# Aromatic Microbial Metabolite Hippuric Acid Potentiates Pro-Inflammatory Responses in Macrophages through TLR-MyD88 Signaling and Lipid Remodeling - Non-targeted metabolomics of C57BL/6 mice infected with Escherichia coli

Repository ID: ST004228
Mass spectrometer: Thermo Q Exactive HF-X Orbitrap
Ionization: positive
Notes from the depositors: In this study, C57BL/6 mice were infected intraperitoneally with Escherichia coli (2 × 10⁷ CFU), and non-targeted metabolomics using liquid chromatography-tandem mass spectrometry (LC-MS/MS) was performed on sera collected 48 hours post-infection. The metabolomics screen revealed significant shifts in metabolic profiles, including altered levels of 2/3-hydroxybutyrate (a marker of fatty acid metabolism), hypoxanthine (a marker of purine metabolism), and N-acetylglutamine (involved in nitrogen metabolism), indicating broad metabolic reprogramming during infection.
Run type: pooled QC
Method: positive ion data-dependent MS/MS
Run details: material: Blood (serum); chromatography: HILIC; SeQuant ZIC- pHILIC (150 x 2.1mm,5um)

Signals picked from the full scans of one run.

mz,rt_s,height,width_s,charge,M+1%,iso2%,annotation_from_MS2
74.0966,2,2.9e7,3,-,-,-,
113.1077,3,9.8e6,11,-,-,-,C6H13N2+
74.0967,5,3.1e7,10,-,-,-,
212.0957,7,2.2e7,4,-,-,-,
212.0957,11,2.3e7,6,-,-,-,
74.0966,13,2.8e7,8,-,-,-,
113.1077,13,8.6e6,4,-,-,-,
114.0917,14,1.0e7,14,-,-,-,
212.0956,17,2.4e7,4,-,-,-,
74.0966,19,2.4e7,5,-,-,-,
74.0966,24,2.6e7,9,-,-,-,
113.1077,26,8.2e6,11,-,-,-,C6H13N2+
74.0967,29,2.4e7,4,-,-,-,
74.0967,34,2.4e7,4,-,-,-,
74.0966,36,2.5e7,3,-,-,-,
113.1077,36,7.9e6,11,-,-,-,C6H13N2+
114.0917,38,1.0e7,5,-,-,-,
74.0966,41,2.4e7,9,-,-,-,
114.0917,41,9.5e6,5,-,-,-,
74.0966,50,2.3e7,7,-,-,-,
74.0966,52,2.2e7,4,-,-,-,
114.0917,52,1.0e7,10,-,-,-,
114.0917,56,1.0e7,8,-,-,-,
74.0966,57,2.2e7,3,-,-,-,
212.0956,58,2.6e7,45,-,-,-,
74.0966,59,2.1e7,11,-,-,-,
74.0967,64,1.9e7,3,-,-,-,
212.0956,66,2.6e7,8,-,-,-,
74.0966,69,1.9e7,3,-,-,-,
74.0966,70,1.9e7,38,-,-,-,
303.2325,78,5.5e7,5,1,22,2,
366.3011,78,1.6e7,5,1,22,2,
327.2326,78,1.6e7,6,1,23,2,
301.2170,78,1.0e7,6,1,21,-,
714.4703,83,1.7e8,5,1,45,11,
742.5016,83,5.3e7,6,1,46,11,
473.1929,83,2.5e7,5,1,25,4,C24H29N2O8+
307.1294,83,1.1e7,6,1,14,-,C15H19N2O5+
371.1020,84,1.8e7,6,1,20,18,
355.0706,84,8.4e6,7,-,-,-,
